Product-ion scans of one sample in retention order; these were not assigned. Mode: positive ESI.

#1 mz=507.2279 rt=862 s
#1 (265.2555) 98
#2 (274.1848) 54
#3 (306.6889) 47
#4 (419.2854) 147
#5 (420.3386) 1000
#6 (447.1655) 101
#7 (450.1310) 54
#8 (477.4057) 42
#9 (489.3692) 174

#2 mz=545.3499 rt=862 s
#1 (99.0919) 46
#2 (104.1070) 324
#3 (105.1106) 55
#4 (184.0730) 1000
#5 (185.0768) 195
#6 (527.3331) 70
#7 (545.3428) 177

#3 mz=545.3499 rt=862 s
#1 (184.0181) 394
#2 (185.0197) 109
#3 (447.2391) 43
#4 (485.2595) 81
#5 (501.3865) 41
#6 (526.3966) 149
#7 (527.3939) 1000
#8 (528.4490) 55

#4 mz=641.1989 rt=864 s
#1 (116.9680) 273
#2 (195.0358) 1000
#3 (243.0402) 55
#4 (299.1043) 150
#5 (355.1653) 48
#6 (379.0701) 121
#7 (391.0984) 61
#8 (511.1645) 77
#9 (529.1733) 171
#10 (585.2364) 182

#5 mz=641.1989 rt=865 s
#1 (379.0070) 107
#2 (435.0970) 230
#3 (543.3584) 90
#4 (556.2256) 95
#5 (567.2874) 106
#6 (581.1618) 122
#7 (582.4561) 85
#8 (585.3307) 1000
#9 (611.6236) 101
#10 (623.3122) 167

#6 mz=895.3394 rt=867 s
#1 (391.1037) 211
#2 (392.1158) 294
#3 (447.1182) 949
#4 (448.1712) 1000
#5 (449.2271) 594
#6 (796.6685) 164
#7 (807.7809) 354
#8 (835.3425) 302
#9 (877.1682) 172
#10 (877.9529) 154

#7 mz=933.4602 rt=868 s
#1 (335.0391) 120
#2 (375.2583) 241
#3 (391.0924) 276
#4 (431.1483) 84
#5 (447.2269) 1000
#6 (487.3152) 857
#7 (811.6202) 114
#8 (829.2081) 97
#9 (846.6615) 120
#10 (875.3376) 128

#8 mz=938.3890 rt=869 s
#1 (240.9699) 165
#2 (355.8102) 62
#3 (453.0250) 138
#4 (464.2416) 66
#5 (477.0649) 165
#6 (493.0499) 673
#7 (493.1027) 1000
#8 (509.0899) 843
#9 (527.1037) 180
#10 (894.4444) 71

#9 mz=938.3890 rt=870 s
#1 (493.0984) 1000
#2 (509.1244) 97
#3 (818.7638) 67
#4 (864.3582) 65
#5 (877.2932) 44
#6 (900.3650) 44
#7 (916.7345) 45
#8 (919.3453) 49
#9 (920.4276) 293
#10 (921.7560) 47

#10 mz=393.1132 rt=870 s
#1 (149.0237) 65
#2 (161.0361) 1000
#3 (162.0396) 596
#4 (163.0407) 482
#5 (179.0467) 291
#6 (180.0500) 128
#7 (181.0512) 206
#8 (336.0494) 133
#9 (337.0489) 498
#10 (393.1138) 505

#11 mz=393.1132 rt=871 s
#1 (133.0101) 53
#2 (162.0517) 67
#3 (239.1474) 101
#4 (243.1869) 65
#5 (287.2823) 96
#6 (335.2703) 50
#7 (335.9851) 372
#8 (337.1110) 1000
#9 (338.0682) 109
#10 (349.4015) 58

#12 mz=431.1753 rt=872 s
#1 (215.1581) 115
#2 (241.1325) 103
#3 (243.1036) 104
#4 (271.1761) 311
#5 (279.0867) 136
#6 (318.9485) 445
#7 (320.9179) 406
#8 (335.1758) 758
#9 (353.2071) 60
#10 (375.1425) 1000

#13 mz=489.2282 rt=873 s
#1 (103.1390) 61
#2 (128.0708) 63
#3 (184.0746) 61
#4 (320.1107) 92
#5 (352.8125) 65
#6 (375.1716) 104
#7 (376.1762) 569
#8 (377.1773) 1000
#9 (432.2422) 130
#10 (433.2420) 315

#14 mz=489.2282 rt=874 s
#1 (400.9890) 97
#2 (429.2250) 341
#3 (431.2510) 83
#4 (432.2049) 177
#5 (433.2064) 1000
#6 (447.2422) 239
#7 (470.2969) 64
#8 (471.3047) 283
#9 (472.2921) 196
#10 (480.2599) 110

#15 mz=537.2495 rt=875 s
#1 (149.0448) 1000
#2 (150.0438) 177
#3 (167.0554) 181
#4 (281.0505) 728
#5 (282.0513) 755
#6 (299.0613) 750
#7 (300.0620) 876
#8 (344.9767) 219
#9 (345.9764) 379
#10 (416.0359) 267

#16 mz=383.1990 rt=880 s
#1 (221.1649) 137
#2 (233.1011) 112
#3 (271.0879) 182
#4 (300.0186) 292
#5 (327.0914) 288
#6 (351.2498) 457
#7 (354.0000) 106
#8 (365.1901) 1000
#9 (365.9828) 178
#10 (376.2206) 257

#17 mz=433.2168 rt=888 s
#1 (98.9843) 1000
#2 (105.0335) 85
#3 (193.1010) 345
#4 (208.9529) 130
#5 (210.9498) 187

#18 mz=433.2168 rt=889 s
#1 (104.9859) 246
#2 (208.9648) 85
#3 (210.8626) 104
#4 (309.1400) 286
#5 (320.8828) 1000
#6 (322.0990) 123
#7 (322.8773) 704
#8 (377.0925) 213
#9 (415.1598) 840
#10 (424.7999) 132

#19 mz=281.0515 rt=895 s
#1 (93.0117) 134
#2 (105.0972) 180
#3 (135.1776) 174
#4 (137.1780) 199
#5 (165.0662) 145
#6 (167.1508) 129
#7 (245.2685) 176
#8 (262.2537) 586
#9 (263.2491) 1000
#10 (264.1274) 243

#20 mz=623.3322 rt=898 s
#1 (101.0962) 207
#2 (124.9998) 972
#3 (151.0154) 166
#4 (169.0259) 202
#5 (199.0727) 302
#6 (225.0884) 1000
#7 (283.0184) 141
#8 (299.1611) 93
#9 (341.3055) 75
#10 (541.1176) 163

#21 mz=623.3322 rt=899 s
#1 (225.0170) 319
#2 (325.1259) 1000
#3 (399.1767) 65
#4 (523.3208) 73

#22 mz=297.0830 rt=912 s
#1 (181.1409) 186
#2 (193.1107) 102
#3 (205.0381) 120
#4 (219.1304) 651
#5 (241.1816) 483
#6 (251.2689) 171
#7 (253.2783) 83
#8 (269.2641) 139
#9 (279.2664) 1000
#10 (281.0590) 438

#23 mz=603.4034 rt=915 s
#1 (540.3203) 42
#2 (542.2494) 48
#3 (543.2185) 92
#4 (545.3656) 1000
#5 (573.2414) 52
#6 (585.2969) 100
#7 (586.3884) 68
#8 (594.5851) 118

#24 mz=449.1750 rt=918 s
#1 (242.9656) 895
#2 (258.9277) 152
#3 (261.0315) 147
#4 (281.0437) 130
#5 (336.0323) 155
#6 (337.0634) 358
#7 (392.1428) 438
#8 (393.0892) 1000
#9 (417.1265) 230
#10 (431.3722) 108

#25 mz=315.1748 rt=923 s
#1 (117.0405) 1000
#2 (193.0671) 185
#3 (195.0692) 95
#4 (297.1487) 127

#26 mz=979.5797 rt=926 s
#1 (361.3371) 71
#2 (441.3406) 70
#3 (460.3672) 106
#4 (478.3250) 472
#5 (484.3260) 97
#6 (502.2836) 1000
#7 (918.4519) 238
#8 (961.1816) 74
#9 (961.7997) 62
#10 (979.5868) 372

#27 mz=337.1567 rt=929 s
#1 (134.9776) 270
#2 (147.0614) 260
#3 (149.0550) 205
#4 (163.1078) 204
#5 (177.1560) 214
#6 (191.1700) 199
#7 (245.2405) 294
#8 (263.1643) 562
#9 (279.1627) 206
#10 (319.2777) 1000

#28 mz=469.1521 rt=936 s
#1 (184.0369) 158
#2 (241.2127) 41
#3 (375.2295) 89
#4 (376.2570) 44
#5 (413.1060) 64
#6 (423.2591) 58
#7 (450.4034) 478
#8 (451.3764) 1000
#9 (452.4275) 227

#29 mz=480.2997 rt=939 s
#1 (337.3210) 59
#2 (338.2833) 42
#3 (339.2847) 219
#4 (460.2992) 44
#5 (462.3070) 1000
#6 (463.2311) 45

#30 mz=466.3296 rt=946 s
#1 (104.0926) 92
#2 (180.9342) 58
#3 (183.9702) 38
#4 (240.0437) 122
#5 (325.2258) 212
#6 (407.0989) 23
#7 (434.2416) 18
#8 (448.1599) 53
#9 (449.3026) 62
#10 (466.3344) 1000

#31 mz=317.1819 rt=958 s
#1 (117.0769) 1000
#2 (118.0182) 867
#3 (119.0919) 188
#4 (194.1040) 151
#5 (194.9712) 151
#6 (257.0566) 238
#7 (271.2488) 140
#8 (275.1759) 127
#9 (285.2118) 425
#10 (299.2224) 990

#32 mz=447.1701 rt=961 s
#1 (223.0275) 42
#2 (259.0201) 64
#3 (279.0542) 53
#4 (327.0855) 103
#5 (335.1142) 176
#6 (391.0840) 1000
#7 (429.2676) 64

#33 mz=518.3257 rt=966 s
#1 (146.9817) 771
#2 (313.2735) 438
#3 (459.2480) 1000
#4 (518.3209) 307

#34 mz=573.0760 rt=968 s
#1 (261.0626) 220
#2 (485.3060) 168
#3 (488.4019) 188
#4 (511.2418) 1000
#5 (512.2343) 423
#6 (517.1813) 183
#7 (542.4194) 155
#8 (554.4670) 561
#9 (555.4346) 907
#10 (564.0996) 205

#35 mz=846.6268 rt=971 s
#1 (562.3173) 138
#2 (564.2888) 105
#3 (661.7210) 1000
#4 (691.4226) 83
#5 (748.6921) 77
#6 (759.6342) 117
#7 (785.3423) 137
#8 (787.5457) 103
#9 (814.5980) 94
#10 (828.7041) 200

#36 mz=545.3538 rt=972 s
#1 (184.0753) 93
#2 (185.0592) 84
#3 (207.1163) 87
#4 (485.2689) 76
#5 (486.2233) 54
#6 (487.1554) 66
#7 (501.2661) 63
#8 (515.0381) 69
#9 (527.3111) 1000
#10 (528.2682) 156

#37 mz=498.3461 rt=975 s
#1 (104.1071) 51
#2 (184.0733) 1000
#3 (185.0769) 408
#4 (186.0776) 316

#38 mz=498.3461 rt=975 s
#1 (184.0448) 569
#2 (184.9702) 306
#3 (186.0009) 105
#4 (480.3828) 1000

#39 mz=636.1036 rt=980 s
#1 (322.1140) 244
#2 (424.3738) 168
#3 (455.3602) 211
#4 (456.3221) 156
#5 (533.1362) 237
#6 (577.2628) 181
#7 (579.4144) 336
#8 (617.2126) 352
#9 (618.4143) 1000
#10 (627.8862) 266

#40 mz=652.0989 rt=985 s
#1 (170.9775) 167
#2 (549.0479) 113
#3 (590.3511) 178
#4 (592.5120) 128
#5 (595.2901) 200
#6 (596.2452) 121
#7 (600.0450) 124
#8 (633.4239) 162
#9 (634.3445) 414
#10 (635.0942) 1000

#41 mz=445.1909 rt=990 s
#1 (215.0601) 150
#2 (241.1363) 212
#3 (243.1706) 44
#4 (271.1481) 378
#5 (279.1428) 100
#6 (333.0166) 184
#7 (335.0991) 629
#8 (353.1693) 73
#9 (389.0952) 1000
#10 (427.2502) 42

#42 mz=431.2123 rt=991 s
#1 (95.0258) 144
#2 (98.9843) 998
#3 (117.0700) 143
#4 (140.9865) 71
#5 (161.0726) 131
#6 (208.9531) 142
#7 (225.0438) 426
#8 (225.0675) 186
#9 (337.1928) 74
#10 (431.2112) 1000

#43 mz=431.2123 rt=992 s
#1 (209.0101) 76
#2 (210.9731) 57
#3 (224.9962) 453
#4 (318.9131) 463
#5 (320.9126) 1000
#6 (321.9090) 64
#7 (337.2424) 90
#8 (375.2442) 48
#9 (385.2142) 49
#10 (413.1828) 85

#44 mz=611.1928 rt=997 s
#1 (117.0100) 912
#2 (165.0308) 286
#3 (179.0468) 347
#4 (223.0513) 300
#5 (259.0127) 1000
#6 (271.2051) 284
#7 (279.1144) 495
#8 (355.0694) 496
#9 (356.0700) 638
#10 (447.1691) 848

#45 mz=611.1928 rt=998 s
#1 (258.9701) 628
#2 (306.8177) 208
#3 (372.2919) 249
#4 (447.1695) 470
#5 (464.3968) 334
#6 (523.1832) 1000
#7 (573.8722) 275
#8 (579.2350) 288
#9 (581.2433) 451
#10 (593.4323) 692

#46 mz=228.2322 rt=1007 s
#1 (88.0857) 1000
#2 (102.0451) 569
#3 (116.0899) 323
#4 (128.1467) 195
#5 (130.1078) 284
#6 (144.0798) 144
#7 (158.1320) 159
#8 (172.2203) 160
#9 (210.1511) 357
#10 (211.1095) 171

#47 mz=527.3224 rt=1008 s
#1 (191.0996) 244
#2 (398.2283) 281
#3 (454.2628) 349
#4 (466.3054) 349
#5 (467.3258) 163
#6 (469.3336) 249
#7 (482.9383) 126
#8 (484.3485) 311
#9 (508.9618) 424
#10 (510.3288) 1000

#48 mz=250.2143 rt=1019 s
#1 (140.0907) 131
#2 (164.8687) 74
#3 (190.0334) 94
#4 (194.2002) 137
#5 (206.1689) 212
#6 (208.2275) 171
#7 (209.0621) 87
#8 (232.1263) 1000
#9 (233.2076) 439
#10 (233.8723) 129

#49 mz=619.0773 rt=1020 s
#1 (155.0350) 79
#2 (573.0508) 528
#3 (601.0293) 1000

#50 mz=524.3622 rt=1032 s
#1 (104.1070) 48
#2 (184.0731) 1000
#3 (185.0767) 396
#4 (186.0775) 274
#5 (524.3611) 68

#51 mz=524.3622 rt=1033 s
#1 (183.9822) 566
#2 (184.9980) 238
#3 (185.9851) 170
#4 (506.3521) 1000

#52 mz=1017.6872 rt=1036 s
#1 (104.1071) 223
#2 (184.0732) 1000
#3 (478.3292) 45
#4 (496.3398) 222
#5 (522.3550) 48

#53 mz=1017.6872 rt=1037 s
#1 (478.3489) 166
#2 (496.3482) 1000
#3 (504.3544) 116
#4 (510.3569) 98
#5 (521.7441) 41
#6 (522.3456) 973
#7 (536.3432) 65
#8 (625.4490) 455
#9 (679.4959) 65

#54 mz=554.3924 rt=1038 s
#1 (283.9727) 112
#2 (413.2286) 95
#3 (495.1957) 60
#4 (496.4200) 315
#5 (498.2599) 92
#6 (501.9150) 107
#7 (523.9814) 53
#8 (536.5876) 230
#9 (537.4492) 1000
#10 (554.3999) 286

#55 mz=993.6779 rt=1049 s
#1 (478.3432) 133
#2 (479.3546) 144
#3 (496.3669) 910
#4 (497.3693) 1000
#5 (498.3497) 249
#6 (510.3788) 73
#7 (511.3857) 64
#8 (599.4819) 293
#9 (600.4833) 510
#10 (601.4535) 151

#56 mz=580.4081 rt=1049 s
#1 (104.1070) 491
#2 (117.0100) 1000
#3 (118.0133) 194
#4 (184.0727) 78
#5 (268.0606) 49
#6 (464.2792) 44

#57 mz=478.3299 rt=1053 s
#1 (419.3135) 1000
#2 (420.3159) 220
#3 (460.2867) 81

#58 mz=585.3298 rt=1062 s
#1 (341.2795) 115
#2 (494.7206) 52
#3 (525.4064) 43
#4 (567.3638) 1000
#5 (568.5076) 75
#6 (585.3367) 189

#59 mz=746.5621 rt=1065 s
#1 (184.0524) 140
#2 (309.1628) 122
#3 (518.3921) 79
#4 (547.3281) 442
#5 (589.3663) 112
#6 (685.5059) 120
#7 (695.9587) 70
#8 (727.5352) 153
#9 (728.6919) 397
#10 (729.5181) 1000

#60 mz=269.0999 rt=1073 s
#1 (163.1379) 46
#2 (199.1635) 48
#3 (209.1203) 140
#4 (210.0955) 78
#5 (211.2082) 61
#6 (223.1758) 92
#7 (233.2194) 372
#8 (237.2584) 631
#9 (241.2422) 46
#10 (251.1373) 1000

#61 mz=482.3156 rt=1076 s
#1 (253.1301) 55
#2 (339.2439) 290
#3 (340.2614) 202
#4 (341.2632) 1000
#5 (464.3494) 254
#6 (465.3376) 681

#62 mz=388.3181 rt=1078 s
#1 (93.0955) 294
#2 (137.0108) 368
#3 (155.0948) 441
#4 (237.1965) 417
#5 (249.0017) 422
#6 (300.1977) 338
#7 (331.8068) 298
#8 (344.3089) 282
#9 (346.2270) 398
#10 (371.3318) 1000

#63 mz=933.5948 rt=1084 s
#1 (313.3110) 71
#2 (339.2581) 463
#3 (454.2708) 645
#4 (480.2929) 1000
#5 (846.0056) 45
#6 (901.6547) 54
#7 (903.0646) 67
#8 (915.4801) 220
#9 (916.5769) 203
#10 (924.3762) 59

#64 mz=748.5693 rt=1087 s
#1 (730.5736) 407
#2 (731.5730) 1000
#3 (748.5653) 124

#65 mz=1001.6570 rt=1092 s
#1 (476.4618) 143
#2 (522.4713) 1000
#3 (548.4630) 136
#4 (751.7135) 75
#5 (896.7837) 145
#6 (914.7264) 128
#7 (940.6829) 150
#8 (972.1901) 175
#9 (983.5646) 414
#10 (992.6733) 110

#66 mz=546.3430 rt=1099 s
#1 (486.2552) 238
#2 (487.2589) 1000
#3 (516.4081) 70
#4 (528.3945) 150

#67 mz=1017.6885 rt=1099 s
#1 (104.1070) 656
#2 (184.0730) 1000
#3 (478.3288) 84
#4 (496.3393) 472
#5 (504.3445) 94
#6 (522.3547) 514

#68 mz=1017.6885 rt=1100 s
#1 (478.3453) 141
#2 (496.3293) 875
#3 (504.3680) 130
#4 (510.3542) 60
#5 (522.3710) 1000
#6 (536.4457) 62
#7 (599.4401) 316
#8 (625.4722) 315
#9 (1017.6821) 44

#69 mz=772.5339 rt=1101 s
#1 (104.1072) 1000
#2 (184.0732) 372
#3 (221.0055) 54
#4 (434.2514) 74
#5 (488.2985) 127
#6 (504.3441) 63

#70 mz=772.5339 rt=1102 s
#1 (184.0757) 990
#2 (465.7000) 87
#3 (544.3131) 1000
#4 (669.3591) 115
#5 (673.4799) 186
#6 (700.1317) 88
#7 (713.4805) 492
#8 (714.7151) 86
#9 (754.6034) 260
#10 (755.4736) 126

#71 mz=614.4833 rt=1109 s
#1 (171.0263) 333
#2 (397.2643) 420
#3 (402.8375) 287
#4 (415.2480) 1000
#5 (527.4062) 262
#6 (541.9398) 161
#7 (554.5215) 532
#8 (571.5090) 396
#9 (584.3835) 299
#10 (597.5295) 713

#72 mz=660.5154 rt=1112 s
#1 (241.9383) 207
#2 (322.0049) 103
#3 (434.2949) 45
#4 (461.2798) 48
#5 (478.9703) 84
#6 (599.2999) 43
#7 (601.4979) 67
#8 (642.2089) 229
#9 (643.5320) 1000

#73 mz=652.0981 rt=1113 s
#1 (219.1389) 359
#2 (220.1285) 334
#3 (433.3546) 107
#4 (477.2816) 112
#5 (486.9530) 113
#6 (572.6501) 96
#7 (595.4503) 519
#8 (596.3834) 1000
#9 (633.5411) 91
#10 (634.5481) 347

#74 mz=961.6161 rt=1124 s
#1 (155.0111) 54
#2 (184.0746) 60
#3 (308.2935) 61
#4 (329.3105) 52
#5 (339.2892) 922
#6 (340.2926) 1000
#7 (341.2963) 463
#8 (429.3932) 61
#9 (440.3343) 53
#10 (711.0722) 60

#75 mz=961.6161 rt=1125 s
#1 (339.3347) 169
#2 (340.3344) 110
#3 (341.3586) 98
#4 (463.3800) 151
#5 (464.2362) 96
#6 (480.3167) 739
#7 (481.3196) 1000
#8 (482.3718) 380
#9 (943.5017) 122
#10 (944.6013) 129

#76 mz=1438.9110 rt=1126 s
#1 (873.6781) 415
#2 (959.6501) 892
#3 (1113.1736) 1000
#4 (1129.2106) 371
#5 (1373.8608) 378
#6 (1378.3279) 472
#7 (1379.7806) 388
#8 (1383.6488) 346
#9 (1401.3291) 542
#10 (1421.3459) 283

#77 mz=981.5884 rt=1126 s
#1 (317.9986) 111
#2 (339.2889) 287
#3 (459.2477) 525
#4 (502.2863) 231
#5 (539.2014) 304
#6 (564.2326) 237
#7 (582.2436) 357
#8 (595.2263) 582
#9 (859.4719) 1000
#10 (877.4822) 333

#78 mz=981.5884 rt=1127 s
#1 (502.2794) 416
#2 (625.2993) 45
#3 (859.5529) 403
#4 (920.5250) 1000
#5 (938.5320) 94
#6 (963.5734) 118
#7 (964.7683) 54
#8 (981.5997) 55

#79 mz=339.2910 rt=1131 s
#1 (81.1092) 247
#2 (95.0740) 338
#3 (109.1100) 354
#4 (121.0859) 183
#5 (123.1141) 253
#6 (135.0701) 290
#7 (163.1532) 279
#8 (247.2839) 362
#9 (265.1978) 1000
#10 (321.3315) 600

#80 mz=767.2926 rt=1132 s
#1 (399.0774) 542
#2 (415.1085) 260
#3 (417.0880) 59
#4 (433.1193) 1000
#5 (767.2889) 795

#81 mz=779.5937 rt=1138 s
#1 (417.2026) 613
#2 (490.1662) 863
#3 (522.5137) 1000
#4 (647.4039) 596
#5 (676.0988) 631
#6 (681.5868) 618
#7 (718.1460) 759
#8 (735.7146) 838
#9 (761.4930) 608
#10 (762.6470) 630

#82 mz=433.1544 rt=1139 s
#1 (215.0614) 94
#2 (223.0105) 75
#3 (244.9122) 109
#4 (271.1035) 47
#5 (279.0356) 310
#6 (320.9781) 373
#7 (322.8916) 51
#8 (335.1311) 292
#9 (377.0622) 1000

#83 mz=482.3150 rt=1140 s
#1 (339.3286) 49
#2 (340.2692) 48
#3 (341.2677) 203
#4 (464.3056) 1000
#5 (465.3463) 122

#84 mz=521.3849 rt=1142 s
#1 (184.0784) 206
#2 (504.3949) 1000
#3 (512.8966) 524
#4 (513.5322) 275

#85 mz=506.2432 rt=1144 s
#1 (104.1071) 814
#2 (104.9403) 104
#3 (124.8599) 134
#4 (161.7979) 117
#5 (184.0731) 381
#6 (202.9118) 145
#7 (365.3048) 1000
#8 (402.8194) 98
#9 (446.2708) 135
#10 (447.2721) 310

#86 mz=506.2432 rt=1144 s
#1 (184.0415) 176
#2 (185.2269) 190
#3 (365.3890) 891
#4 (419.2132) 500
#5 (446.1592) 546
#6 (447.2888) 332
#7 (457.2859) 159
#8 (463.8538) 282
#9 (488.3996) 1000
#10 (489.2548) 807

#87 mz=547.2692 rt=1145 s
#1 (183.9990) 603
#2 (207.9340) 93
#3 (432.9877) 42
#4 (443.2550) 360
#5 (461.3037) 284
#6 (489.4038) 124
#7 (518.3523) 62
#8 (529.6861) 47
#9 (530.3819) 1000
#10 (531.3988) 53

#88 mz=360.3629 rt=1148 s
#1 (119.0295) 185
#2 (240.2045) 424
#3 (241.2739) 47
#4 (360.3671) 1000

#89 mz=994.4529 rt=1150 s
#1 (765.2583) 87
#2 (907.6174) 157
#3 (932.6666) 135
#4 (933.6501) 504
#5 (934.5208) 111
#6 (945.9700) 115
#7 (975.7684) 161
#8 (976.6888) 488
#9 (977.8275) 259
#10 (994.4614) 1000

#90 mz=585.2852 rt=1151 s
#1 (511.3338) 103
#2 (524.2939) 215
#3 (525.2998) 372
#4 (526.5087) 120
#5 (527.3380) 128
#6 (529.2495) 92
#7 (566.4298) 75
#8 (567.4126) 1000
#9 (568.5012) 199
#10 (576.1582) 141

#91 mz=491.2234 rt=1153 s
#1 (133.0858) 163
#2 (147.0205) 107
#3 (184.0729) 153
#4 (322.0320) 199
#5 (323.0340) 217
#6 (378.0950) 345
#7 (379.0967) 613
#8 (434.1557) 135
#9 (435.1591) 622
#10 (491.2204) 1000

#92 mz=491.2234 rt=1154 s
#1 (246.9963) 117
#2 (364.2059) 126
#3 (378.0348) 436
#4 (379.1606) 157
#5 (403.0231) 87
#6 (434.3424) 461
#7 (435.2060) 1000
#8 (461.2195) 187
#9 (472.5408) 105
#10 (473.6588) 219

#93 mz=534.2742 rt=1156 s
#1 (433.1158) 1000
#2 (447.4379) 58
#3 (475.3591) 126
#4 (489.1513) 91
#5 (516.4523) 49

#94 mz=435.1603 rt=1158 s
#1 (210.9085) 74
#2 (228.9426) 78
#3 (281.1329) 132
#4 (320.8954) 374
#5 (321.9596) 114
#6 (322.8946) 1000
#7 (324.8892) 269
#8 (337.1223) 149
#9 (378.1085) 225
#10 (379.0764) 945

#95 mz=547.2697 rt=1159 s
#1 (388.1490) 66
#2 (421.3015) 119
#3 (429.3767) 69
#4 (487.4763) 176
#5 (491.2271) 1000
#6 (494.3928) 82
#7 (509.1506) 99
#8 (528.3914) 102
#9 (529.4394) 450
#10 (530.4609) 331

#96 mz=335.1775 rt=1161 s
#1 (223.0532) 88
#2 (243.2179) 577
#3 (271.1640) 561
#4 (277.0921) 111
#5 (279.0514) 1000
#6 (290.8714) 72
#7 (294.0489) 80
#8 (304.9994) 87
#9 (317.3904) 163
#10 (321.2334) 67

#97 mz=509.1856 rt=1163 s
#1 (223.0996) 143
#2 (271.2309) 263
#3 (279.1234) 135
#4 (321.0317) 345
#5 (327.2675) 514
#6 (396.9913) 420
#7 (421.3809) 287
#8 (422.3301) 333
#9 (453.1952) 1000
#10 (465.3083) 264

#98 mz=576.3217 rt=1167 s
#1 (433.1649) 1000
#2 (473.1795) 58
#3 (489.2799) 92
#4 (516.5385) 92
#5 (517.4455) 152
#6 (518.4189) 147
#7 (531.3306) 98
#8 (557.5342) 57
#9 (558.4677) 375
#10 (559.4069) 244

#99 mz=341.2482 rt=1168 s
#1 (97.1145) 293
#2 (139.1427) 231
#3 (177.1458) 415
#4 (181.1722) 250
#5 (235.2743) 226
#6 (267.2358) 1000
#7 (285.3250) 441
#8 (313.0179) 218
#9 (323.3353) 358
#10 (326.3855) 234

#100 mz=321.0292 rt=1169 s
#1 (146.9507) 1000
#2 (164.9792) 52
#3 (174.9945) 70
#4 (208.8700) 50
#5 (222.9598) 98
#6 (241.0127) 379
#7 (254.9655) 173

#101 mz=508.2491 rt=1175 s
#1 (184.1169) 47
#2 (354.2722) 46
#3 (421.2325) 1000
#4 (447.5280) 50
#5 (448.2841) 48
#6 (450.1040) 79
#7 (463.2115) 76
#8 (490.2653) 285
#9 (499.2899) 92

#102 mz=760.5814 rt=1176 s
#1 (183.9882) 225
#2 (547.3755) 330
#3 (742.5081) 53
#4 (743.5430) 1000

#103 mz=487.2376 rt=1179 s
#1 (217.0576) 50
#2 (235.0460) 569
#3 (281.0191) 1000
#4 (431.1689) 114

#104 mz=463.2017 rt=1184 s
#1 (161.0360) 97
#2 (163.0518) 193
#3 (177.0673) 104
#4 (179.0466) 108
#5 (193.0621) 469
#6 (197.0572) 50
#7 (211.0727) 84
#8 (257.0337) 1000
#9 (431.1744) 65
#10 (463.2002) 650

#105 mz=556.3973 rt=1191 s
#1 (104.1071) 1000
#2 (184.0732) 227
#3 (556.3968) 339

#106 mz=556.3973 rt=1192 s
#1 (184.0476) 127
#2 (415.2957) 428
#3 (469.3591) 140
#4 (496.2512) 484
#5 (497.3778) 481
#6 (498.4234) 133
#7 (525.6219) 147
#8 (538.3516) 1000
#9 (539.4001) 872
#10 (547.5916) 186

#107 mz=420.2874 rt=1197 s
#1 (266.2337) 1000
#2 (267.2293) 153

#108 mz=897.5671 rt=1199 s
#1 (266.2844) 211
#2 (274.9564) 544
#3 (284.2948) 245
#4 (292.9668) 457
#5 (299.9884) 250
#6 (317.9980) 231
#7 (330.9826) 1000
#8 (484.2071) 224
#9 (540.2330) 342
#10 (571.2271) 536

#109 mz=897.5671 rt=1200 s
#1 (460.2745) 144
#2 (583.2743) 895
#3 (614.3676) 643
#4 (805.6205) 191
#5 (836.5491) 1000
#6 (854.5530) 386

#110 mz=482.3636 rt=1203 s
#1 (104.0714) 1000
#2 (421.2509) 52
#3 (464.3483) 53
#4 (465.3731) 604
#5 (482.3654) 90

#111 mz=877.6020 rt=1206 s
#1 (438.3630) 365
#2 (439.2747) 827
#3 (440.3760) 692
#4 (501.5590) 234
#5 (581.3657) 190
#6 (779.5811) 202
#7 (819.7369) 492
#8 (833.6230) 211
#9 (859.6405) 1000
#10 (860.8450) 254

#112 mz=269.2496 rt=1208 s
#1 (85.1060) 48
#2 (129.1193) 61
#3 (151.0867) 52
#4 (163.2010) 120
#5 (195.1479) 130
#6 (213.1271) 83
#7 (219.2425) 217
#8 (233.1889) 88
#9 (237.2867) 1000
#10 (251.3057) 580

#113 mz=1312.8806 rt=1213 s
#1 (897.5887) 782
#2 (912.6609) 493
#3 (914.6920) 1000
#4 (1017.4056) 346
#5 (1086.9041) 548
#6 (1203.6351) 544
#7 (1283.8080) 381
#8 (1291.4149) 395
#9 (1294.8646) 770
#10 (1295.8682) 619

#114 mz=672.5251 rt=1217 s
#1 (289.0858) 385
#2 (514.4556) 413
#3 (580.1212) 393
#4 (611.4937) 404
#5 (622.5195) 469
#6 (628.6130) 604
#7 (643.2361) 505
#8 (655.5308) 1000
#9 (657.3392) 670
#10 (663.1319) 359

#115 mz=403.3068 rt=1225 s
#1 (92.8587) 100
#2 (171.1173) 604
#3 (185.1215) 137
#4 (283.2989) 362
#5 (284.2858) 1000
#6 (304.1704) 157
#7 (327.2696) 118
#8 (347.0573) 108
#9 (385.4032) 283
#10 (386.6577) 233

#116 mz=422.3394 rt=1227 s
#1 (171.1670) 127
#2 (172.1886) 142
#3 (173.1989) 62
#4 (365.2293) 121
#5 (366.1855) 730
#6 (377.4022) 43
#7 (404.2638) 129
#8 (405.3084) 1000

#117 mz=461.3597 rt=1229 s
#1 (242.2248) 82
#2 (257.0249) 138
#3 (401.2054) 841
#4 (406.1457) 141
#5 (418.2354) 84
#6 (419.2389) 1000
#7 (420.2529) 66
#8 (444.3590) 301
#9 (445.3016) 196
#10 (453.7509) 110

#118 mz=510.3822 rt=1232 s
#1 (104.1071) 958
#2 (105.1104) 337
#3 (106.1107) 41
#4 (184.0732) 253
#5 (185.0768) 41
#6 (510.3831) 1000

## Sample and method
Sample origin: Homo sapiens
Mass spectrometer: LTQ Orbitrap Velos
Treatment: mock infection
Extract: MPLEx chloroform/methanol, organic phase (lipids)
Strain: Calu-3
Time: 36 h
Material: cultured lung cells, lipid extract
Method: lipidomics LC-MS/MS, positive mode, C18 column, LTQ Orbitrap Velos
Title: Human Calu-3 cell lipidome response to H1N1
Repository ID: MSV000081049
